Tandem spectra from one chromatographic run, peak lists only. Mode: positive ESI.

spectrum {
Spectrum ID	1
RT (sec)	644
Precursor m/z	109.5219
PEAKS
72.938|31
77.999|33
86.007|37
87.005|1000
90.948|23
96.010|301
}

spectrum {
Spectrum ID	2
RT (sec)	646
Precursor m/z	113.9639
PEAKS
62.024|38
71.030|1000
72.938|13
74.061|23
80.035|421
89.040|17
91.002|22
94.046|12
100.025|32
}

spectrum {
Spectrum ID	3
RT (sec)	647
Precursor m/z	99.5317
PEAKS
55.055|32
57.046|1000
58.030|35
58.049|23
58.066|23
59.061|24
83.013|40
}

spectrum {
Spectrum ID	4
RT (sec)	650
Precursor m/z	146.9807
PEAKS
64.928|201
83.014|26
92.019|63
97.008|14
105.955|13
118.066|18
121.967|18
122.020|18
122.970|13
123.965|1000
124.015|442
124.968|14
142.026|121
146.981|55
}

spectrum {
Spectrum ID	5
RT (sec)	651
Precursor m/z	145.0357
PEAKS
60.045|21
60.959|45
62.930|227
80.017|21
81.015|155
85.040|39
88.024|21
90.020|199
97.008|29
99.026|26
103.956|35
109.102|45
121.967|1000
122.020|369
}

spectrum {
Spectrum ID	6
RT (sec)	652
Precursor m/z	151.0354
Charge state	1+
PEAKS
77.999|41
79.000|55
87.005|621
88.005|684
96.010|142
97.010|1000
106.016|136
111.021|114
113.964|88
115.965|80
128.020|59
131.975|82
133.975|112
138.981|64
}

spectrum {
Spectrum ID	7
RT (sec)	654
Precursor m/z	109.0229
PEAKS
67.055|29
72.938|31
74.999|20
77.999|44
81.071|10
86.007|72
87.005|1000
95.012|22
96.010|369
}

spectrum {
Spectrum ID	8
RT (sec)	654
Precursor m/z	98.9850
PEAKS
56.966|32
57.046|909
88.882|17
98.985|1000
}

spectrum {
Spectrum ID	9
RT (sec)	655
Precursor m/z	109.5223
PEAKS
72.938|44
74.999|10
77.999|41
86.007|44
87.005|1000
90.949|10
96.010|342
}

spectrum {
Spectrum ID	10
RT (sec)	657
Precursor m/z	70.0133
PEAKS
62.367|1000
}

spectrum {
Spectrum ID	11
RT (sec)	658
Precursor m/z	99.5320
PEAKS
55.019|20
55.055|23
57.046|1000
58.030|29
58.049|34
}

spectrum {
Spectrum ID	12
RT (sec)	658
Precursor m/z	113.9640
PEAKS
62.025|39
68.050|14
71.030|1000
74.061|28
80.035|469
83.038|16
89.040|22
91.002|23
94.046|16
100.025|29
}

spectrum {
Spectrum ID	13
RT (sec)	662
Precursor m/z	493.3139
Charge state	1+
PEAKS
50.002|31
67.028|26
68.926|30
184.074|34
184.169|440
185.173|31
271.207|42
493.314|1000
}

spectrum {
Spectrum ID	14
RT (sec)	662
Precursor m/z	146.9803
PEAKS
64.928|216
82.939|20
83.014|21
92.019|44
97.008|18
105.954|40
111.995|14
118.066|12
121.966|24
122.020|15
123.965|1000
124.015|351
142.025|96
146.980|72
}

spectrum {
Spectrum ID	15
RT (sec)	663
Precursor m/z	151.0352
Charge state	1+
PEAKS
77.999|36
79.000|47
87.005|542
88.005|602
96.010|127
97.010|1000
106.015|156
111.021|118
113.964|54
115.965|113
128.020|37
131.975|89
133.975|93
138.980|67
}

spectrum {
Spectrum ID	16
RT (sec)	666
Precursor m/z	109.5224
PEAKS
72.938|35
77.999|33
86.007|58
87.005|1000
96.010|273
}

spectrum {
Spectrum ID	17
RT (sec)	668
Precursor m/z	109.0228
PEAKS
72.938|35
74.998|39
77.999|27
84.003|11
86.007|91
87.005|1000
90.948|10
95.012|24
96.010|337
105.015|12
}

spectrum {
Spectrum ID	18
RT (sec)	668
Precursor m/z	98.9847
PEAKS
56.050|22
56.966|34
57.046|1000
58.029|22
98.985|987
}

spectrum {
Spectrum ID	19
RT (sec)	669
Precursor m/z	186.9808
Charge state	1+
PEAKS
83.086|55
84.961|402
84.965|52
88.022|307
102.971|67
118.967|82
119.976|388
121.966|61
125.987|58
134.962|52
150.970|47
170.060|1000
}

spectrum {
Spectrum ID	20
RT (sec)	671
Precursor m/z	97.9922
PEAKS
56.050|611
56.966|74
57.046|1000
58.030|40
}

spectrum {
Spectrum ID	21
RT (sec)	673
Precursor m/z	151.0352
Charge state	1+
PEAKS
78.999|99
87.005|453
88.005|658
96.010|110
97.010|1000
106.015|124
111.021|143
113.964|31
115.964|90
116.972|42
128.020|36
131.974|61
133.975|86
138.980|79
}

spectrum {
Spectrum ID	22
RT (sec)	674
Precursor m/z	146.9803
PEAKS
64.928|244
74.918|11
83.014|14
92.019|57
97.008|17
104.908|12
105.954|23
121.967|20
122.019|12
123.965|1000
124.015|280
124.968|11
142.025|78
146.980|45
}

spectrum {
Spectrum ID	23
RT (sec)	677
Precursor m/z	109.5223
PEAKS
72.938|30
77.999|31
84.004|18
86.007|41
87.005|1000
90.948|21
95.013|11
96.010|343
}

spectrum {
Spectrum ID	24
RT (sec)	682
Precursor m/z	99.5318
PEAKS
52.062|15
57.046|1000
58.030|27
58.049|19
83.013|20
}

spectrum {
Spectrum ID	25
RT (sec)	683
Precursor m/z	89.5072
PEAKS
60.989|55
70.066|54
72.045|101
72.082|1000
}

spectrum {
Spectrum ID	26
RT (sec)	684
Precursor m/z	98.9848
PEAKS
57.046|1000
58.029|31
83.013|17
98.985|981
}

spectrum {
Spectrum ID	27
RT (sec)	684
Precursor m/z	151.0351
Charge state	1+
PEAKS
77.999|26
78.999|60
87.005|361
88.005|498
96.010|100
97.010|1000
106.015|190
111.021|138
113.964|15
115.964|85
116.972|31
131.974|41
133.975|95
138.980|73
}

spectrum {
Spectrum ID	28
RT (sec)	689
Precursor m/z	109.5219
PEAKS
72.938|30
74.998|30
77.999|37
84.003|21
86.007|48
87.005|1000
90.948|22
96.010|283
}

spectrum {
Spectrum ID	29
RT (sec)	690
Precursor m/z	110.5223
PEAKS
72.938|33
77.999|18
87.005|1000
88.005|79
91.958|17
96.010|270
97.010|188
}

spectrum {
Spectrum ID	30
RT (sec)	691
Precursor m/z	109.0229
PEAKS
72.938|33
74.998|38
77.999|52
84.004|31
86.007|100
87.005|1000
95.012|29
96.010|343
}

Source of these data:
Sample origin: Equus caballus
Study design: Plasma from Arabian horses with equine metabolic syndrome (obesity, hyperinsulinemia) and matched controls was profiled by untargeted LC-MS to find metabolic markers. Groups are control, EMS and EMS treated.
Health: equine metabolic syndrome (EMS treated group)
Material: blood plasma
Method: dd-MS2 acquisition
Project: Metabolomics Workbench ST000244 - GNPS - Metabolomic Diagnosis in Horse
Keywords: Metabolomics Workbench, ST000244, comparison
MassIVE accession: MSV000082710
